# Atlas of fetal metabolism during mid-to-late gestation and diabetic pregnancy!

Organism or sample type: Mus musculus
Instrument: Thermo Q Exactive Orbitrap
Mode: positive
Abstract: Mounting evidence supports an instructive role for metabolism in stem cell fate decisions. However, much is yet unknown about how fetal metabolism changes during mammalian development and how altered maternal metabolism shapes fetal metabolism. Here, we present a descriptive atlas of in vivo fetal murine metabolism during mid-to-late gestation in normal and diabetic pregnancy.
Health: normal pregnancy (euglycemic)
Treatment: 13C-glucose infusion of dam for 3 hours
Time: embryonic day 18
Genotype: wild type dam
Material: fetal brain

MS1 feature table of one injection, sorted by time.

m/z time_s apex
873.8018 994 1.7e4
212.0330 994 1.7e4
864.7821 994 1.5e4
636.7926 994 1.3e4
128.9578 994 1.2e4
612.8365 994 1.1e4
257.1489 994 1.1e4
166.9747 994 1.0e4
928.7565 994 9.6e3
528.8541 994 7.8e3
537.8737 994 7.0e3
118.0057 994 5.8e3
274.9355 998 2.0e5
358.9176 998 1.2e5
212.9354 998 7.2e4
252.9278 998 6.5e4
128.9585 998 2.3e4
808.7967 998 2.2e4
766.8054 998 2.1e4
724.8152 998 2.1e4
850.7883 998 2.1e4
682.8238 998 2.0e4
147.9979 998 2.0e4
735.8056 998 1.5e4
777.7963 998 1.5e4
671.8325 998 1.5e4
892.7793 998 1.4e4
819.7872 998 1.3e4
598.8413 998 1.3e4
629.8422 998 1.3e4
976.7619 998 1.2e4
693.8144 998 1.2e4
651.8233 998 1.2e4
797.8060 998 1.0e4
934.7706 998 9.9e3
104.0086 998 9.4e3
945.7609 998 8.8e3
609.8321 998 8.4e3
816.7843 1001 3.1e4
105.0426 1001 3.0e4
142.0054 1001 2.6e4
900.7663 1001 1.9e4
640.8327 1001 1.8e4
168.8878 1001 1.6e4
168.9697 1001 1.6e4
216.0661 1001 1.6e4
713.8237 1001 1.5e4
184.9611 1001 1.4e4
169.0037 1001 1.4e4
755.8146 1001 1.3e4
168.9214 1001 1.3e4
290.8835 1005 1.1e5
334.8731 1005 1.0e5
396.8734 1005 7.3e4
542.8559 1005 6.9e4
356.8550 1005 5.3e4
732.8020 1005 4.4e4
648.8199 1005 4.1e4
564.8379 1005 4.1e4
418.8556 1005 3.8e4
502.8375 1005 3.4e4
396.8475 1005 3.3e4
480.8558 1005 3.1e4
626.8380 1005 2.7e4
670.8017 1005 2.7e4
84.9117 1005 2.4e4
586.8198 1005 2.3e4
440.8376 1005 2.2e4
710.8198 1005 2.2e4
462.8192 1005 2.0e4
608.8005 1005 1.2e4
228.0063 1005 1.1e4
86.9091 1005 1.1e4
630.7856 1005 8.9e3
128.9723 1005 8.0e3
143.9846 1005 7.6e3
165.0119 1005 7.3e3
312.8913 1008 1.5e5
228.9094 1008 8.1e4
290.9095 1008 6.4e4
558.8299 1008 5.0e4
186.9178 1008 4.7e4
374.8916 1008 4.2e4
144.9085 1008 3.5e4
268.9017 1008 3.4e4
372.8288 1008 3.1e4
144.9456 1008 3.0e4
144.9212 1008 2.1e4
458.8736 1008 2.0e4
224.9121 1008 1.8e4
252.8893 1008 1.8e4
144.9196 1008 1.0e4
218.8955 1008 8.9e3
328.8652 1012 1.2e5
306.8575 1012 7.8e4
350.8471 1012 7.6e4
574.8037 1012 5.2e4
412.8475 1012 4.7e4
390.8656 1012 3.5e4
268.8631 1012 2.8e4
272.0324 1012 2.4e4
202.9173 1012 1.1e4
222.9169 1012 1.0e4
118.0726 1012 6.5e3
202.8917 1015 1.1e5
306.8834 1015 9.7e4
244.8832 1015 9.1e4
80.9543 1015 6.9e4
322.8315 1015 6.6e4
428.8214 1015 5.8e4
590.7777 1015 5.8e4
366.8211 1015 5.6e4
160.8781 1015 4.5e4
628.7340 1015 3.8e4
160.8464 1015 3.4e4
612.7597 1015 3.4e4
712.7150 1015 2.8e4
528.7774 1015 2.8e4
490.8217 1015 2.5e4
812.6711 1015 2.1e4
144.9745 1015 1.9e4
592.7756 1015 1.7e4
404.7770 1015 1.7e4
466.7771 1015 1.6e4
308.8812 1015 1.3e4
630.7320 1015 1.3e4
178.9017 1015 1.3e4
78.9486 1015 1.3e4
78.9377 1015 1.3e4
246.8814 1015 1.2e4
368.8189 1015 1.2e4
78.9749 1015 1.1e4
78.9638 1015 1.1e4
344.8392 1018 1.3e5
444.7951 1018 6.6e4
382.7950 1018 5.8e4
284.8371 1018 5.5e4
406.8396 1018 4.3e4
506.7957 1018 4.2e4
728.6893 1018 3.5e4
94.9542 1018 2.8e4
346.8370 1018 2.8e4
222.9015 1018 2.5e4
544.7515 1018 2.5e4
446.7928 1018 2.2e4
124.9437 1018 2.1e4
828.6457 1018 1.9e4
421.1725 1018 1.8e4
690.7332 1018 1.7e4
766.6440 1018 1.6e4
928.6014 1018 1.5e4
384.7930 1018 1.5e4
420.7510 1018 1.3e4
340.8034 1018 1.2e4
508.7938 1018 1.2e4
408.8379 1018 1.1e4
687.6967 1018 1.1e4
676.7060 1018 1.0e4
546.7494 1018 1.0e4
930.6003 1018 1.0e4
322.8573 1022 2.0e5
360.8130 1022 1.9e5
218.8655 1022 1.3e5
79.9902 1022 8.4e4
606.7515 1022 7.2e4
262.8552 1022 7.1e4
277.0942 1022 6.2e4
176.8483 1022 5.3e4
338.8053 1022 4.8e4
324.8551 1022 4.6e4
644.7073 1022 4.5e4
160.8478 1022 4.1e4
232.0400 1022 3.9e4
744.6630 1022 3.8e4
160.9081 1022 3.1e4
160.9566 1022 3.0e4
524.7677 1022 2.6e4
608.7498 1022 2.5e4
424.8113 1022 2.3e4
706.7069 1022 2.3e4
164.8974 1022 2.2e4
806.6633 1022 2.2e4
646.7058 1022 2.1e4
782.6180 1022 1.6e4
746.6621 1022 1.5e4
683.6933 1022 1.4e4
482.7516 1022 1.3e4
582.7066 1022 1.3e4
332.1613 1022 1.3e4
598.6812 1022 1.3e4
708.7058 1022 1.2e4
682.6618 1022 1.1e4
160.9101 1022 1.0e4
703.6708 1022 1.0e4
220.8637 1022 1.0e4
249.9462 1022 9.3e3
830.6424 1022 8.5e3
776.6619 1022 7.8e3
160.9293 1022 7.6e3
180.9857 1022 6.1e3
238.8752 1025 1.8e5
314.7867 1025 1.7e5
376.7870 1025 1.7e5
140.9174 1025 1.1e5
438.7873 1025 1.0e5
288.0061 1025 1.0e5
243.9801 1025 9.7e4
460.7691 1025 9.7e4
622.7255 1025 9.2e4
300.8109 1025 9.2e4
180.8712 1025 8.4e4
340.8291 1025 8.1e4
422.8134 1025 7.7e4
476.7432 1025 7.1e4
522.7697 1025 7.0e4
234.8395 1025 6.8e4
378.7849 1025 6.7e4
316.7847 1025 6.0e4
638.6991 1025 5.9e4
398.7691 1025 5.6e4
538.7434 1025 5.4e4
660.6810 1025 5.1e4
160.9229 1025 4.6e4
354.7791 1025 4.1e4
440.7852 1025 4.0e4
240.8733 1025 4.0e4
94.9550 1025 3.8e4
560.7252 1025 3.6e4
414.7431 1025 3.5e4
462.7671 1025 3.5e4
722.6807 1025 3.1e4
760.6373 1025 2.8e4
478.7412 1025 2.7e4
844.6194 1025 2.4e4
738.6539 1025 2.3e4
822.6378 1025 2.2e4
400.7672 1025 2.0e4
94.9329 1025 2.0e4
370.7530 1025 1.9e4
160.9067 1025 1.8e4
946.5733 1025 1.8e4
724.6797 1025 1.8e4
280.8273 1025 1.7e4
562.7232 1025 1.7e4
98.9262 1025 1.7e4
944.5770 1025 1.6e4
356.7770 1025 1.5e4
245.9786 1025 1.5e4
498.7251 1025 1.2e4
112.9314 1025 1.2e4
862.5927 1025 1.2e4
740.6533 1025 1.2e4
684.6924 1025 1.1e4
734.6704 1025 1.1e4
882.5750 1025 1.1e4
198.8982 1025 1.1e4
960.5500 1025 1.1e4
626.7252 1025 1.0e4
81.9883 1025 1.0e4
602.7150 1025 9.9e3
753.6487 1025 9.8e3
200.9208 1025 9.6e3
826.6387 1025 9.3e3
776.6093 1025 8.8e3
664.6802 1025 8.7e3
351.0984 1025 8.3e3
764.6359 1025 8.2e3
842.6130 1025 8.1e3
139.9778 1025 7.0e3
198.9225 1029 5.8e4
176.9012 1029 5.2e4
94.9402 1029 4.0e4
94.9058 1029 3.8e4
137.9801 1029 3.3e4
640.6978 1029 3.0e4
540.7416 1029 2.2e4
676.6548 1029 2.1e4
94.9192 1029 2.0e4
94.9268 1029 1.9e4
94.9333 1029 1.8e4
860.5935 1029 1.7e4
576.6985 1029 1.6e4
678.6525 1029 1.6e4
711.6579 1029 1.3e4
610.7031 1029 1.3e4
692.6803 1029 1.3e4
691.6803 1029 1.2e4
742.6574 1029 1.2e4
798.5920 1029 1.2e4
792.6348 1029 9.3e3
838.6091 1029 9.3e3
578.6973 1029 8.7e3
249.9467 1029 7.5e3
864.5918 1029 7.0e3
733.6719 1032 1.2e4
350.0063 1032 1.0e4
962.5474 1032 9.1e3
710.6578 1032 8.8e3
784.6163 1032 7.9e3
89.0690 1032 7.6e3
695.6841 1032 7.6e3
157.9794 1036 1.1e4
726.6830 1036 1.1e4
794.6393 1036 6.9e3
250.0051 1039 7.2e3
306.8576 1042 8.5e3
142.0054 1042 5.4e3
118.1204 1046 7.5e3
238.1794 1046 5.7e3
118.0502 1050 6.2e3
212.0632 1053 3.0e4
212.1307 1053 2.3e4
118.0725 1053 6.4e3
117.1388 1053 4.8e3
212.0597 1056 3.3e4
216.9089 1060 1.2e4
418.7550 1060 1.2e4
740.6532 1060 8.1e3
838.6114 1060 8.0e3
578.6964 1060 7.7e3
402.7813 1060 7.3e3
351.1305 1060 6.1e3
568.7105 1060 5.8e3
522.6915 1060 4.6e3
960.5509 1060 4.3e3
462.1451 1060 3.8e3
254.8644 1063 2.4e4
336.8097 1063 1.8e4
372.7776 1063 1.4e4
454.7238 1063 1.0e4
212.1391 1063 8.7e3
536.6678 1063 8.5e3
387.9626 1063 6.2e3
456.7206 1063 5.4e3
298.8541 1063 5.2e3
151.0864 1063 4.7e3
250.8069 1063 4.3e3
172.9192 1067 2.7e4
234.8653 1067 2.2e4
332.7881 1067 1.5e4
520.6936 1067 8.7e3
374.7748 1067 6.7e3
280.8439 1067 5.0e3
228.8850 1067 5.0e3
256.8623 1067 4.9e3
300.2006 1067 4.3e3
84.0813 1067 4.0e3
250.8429 1070 3.0e4
290.8315 1070 1.6e4
356.8031 1070 1.5e4
320.8360 1070 1.3e4
438.7497 1070 1.3e4
332.8411 1070 1.1e4
236.8629 1070 1.1e4
292.8297 1070 8.0e3
440.7463 1070 6.6e3
252.8407 1070 6.0e3
376.8017 1070 5.2e3
414.7883 1070 4.8e3
194.8767 1074 3.5e4
152.9200 1074 3.0e4
274.8578 1074 2.1e4
238.8907 1074 2.1e4
316.8146 1074 1.7e4
174.8958 1074 1.1e4
410.8185 1074 1.1e4
422.7749 1074 1.0e4
250.8964 1074 1.0e4
212.8516 1074 1.0e4
235.9028 1074 8.2e3
276.8556 1074 7.2e3
358.8009 1074 6.7e3
294.8855 1074 6.7e3
504.7193 1074 6.5e3
212.9115 1074 6.2e3
282.8803 1074 6.0e3
447.3457 1074 4.3e3
218.8913 1077 3.2e4
153.9576 1077 2.2e4
220.8894 1077 1.2e4
196.8781 1077 1.1e4
235.9565 1077 9.8e3
372.8627 1077 8.4e3
154.9177 1077 8.2e3
316.8677 1077 7.3e3
244.9248 1077 6.4e3
139.9778 1077 6.0e3
266.9066 1077 5.3e3
253.1796 1077 5.1e3
142.0264 1081 3.3e4
234.8695 1081 2.9e4
156.9453 1081 2.1e4
258.8839 1081 1.8e4
300.8408 1081 1.6e4
211.9568 1081 1.4e4
222.9168 1081 1.1e4
394.8452 1081 1.0e4
228.0064 1081 7.0e3
118.0525 1081 6.3e3
278.9118 1081 6.3e3
